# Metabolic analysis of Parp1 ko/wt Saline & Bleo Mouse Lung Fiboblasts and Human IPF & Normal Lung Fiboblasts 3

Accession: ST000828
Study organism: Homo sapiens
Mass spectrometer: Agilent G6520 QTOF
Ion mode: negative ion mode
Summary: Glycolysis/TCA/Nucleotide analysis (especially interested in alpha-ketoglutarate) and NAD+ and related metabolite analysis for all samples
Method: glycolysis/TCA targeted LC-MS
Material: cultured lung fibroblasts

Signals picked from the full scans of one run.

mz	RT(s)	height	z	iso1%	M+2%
1008.000	1591	6.5e2	-	-	-
162.837	1591	5.3e2	-	-	-
311.907	1591	5.2e2	-	-	-
208.072	1592	7.7e2	-	-	-
160.841	1592	7.1e2	-	-	-
332.911	1592	5.3e2	-	-	-
116.973	1593	6.1e2	-	-	-
1032.009	1593	5.3e2	-	-	-
287.910	1594	7.8e2	-	-	-
196.902	1594	5.1e2	-	-	-
274.053	1595	6.0e2	-	-	-
305.024	1595	5.0e2	-	-	-
208.068	1597	8.7e2	-	-	-
364.888	1597	8.0e2	-	-	-
332.913	1597	6.0e2	-	-	-
297.822	1597	5.1e2	-	-	-
199.001	1597	5.0e2	-	-	-
299.005	1599	6.6e2	-	-	-
250.039	1599	5.9e2	-	-	-
472.252	1599	5.4e2	-	-	-
195.811	1600	9.1e2	-	-	-
137.934	1600	5.7e2	-	-	-
143.107	1601	7.5e2	-	-	-
129.091	1602	4.9e2	-	-	-
470.253	1603	8.5e2	-	-	-
503.280	1603	6.3e2	-	-	-
211.932	1603	6.0e2	-	-	-
310.900	1604	9.1e2	-	-	-
197.807	1604	9.0e2	-	-	-
1080.008	1604	7.1e2	-	-	-
370.865	1604	5.3e2	-	-	-
195.907	1605	5.2e2	-	-	-
982.287	1606	1.0e3	-	-	-
171.138	1606	8.9e2	-	-	-
121.029	1606	5.6e2	-	-	-
325.016	1607	7.1e2	-	-	-
1063.020	1607	6.4e2	-	-	-
257.922	1607	6.1e2	-	-	-
173.077	1608	6.2e2	-	-	-
709.950	1608	5.6e2	-	-	-
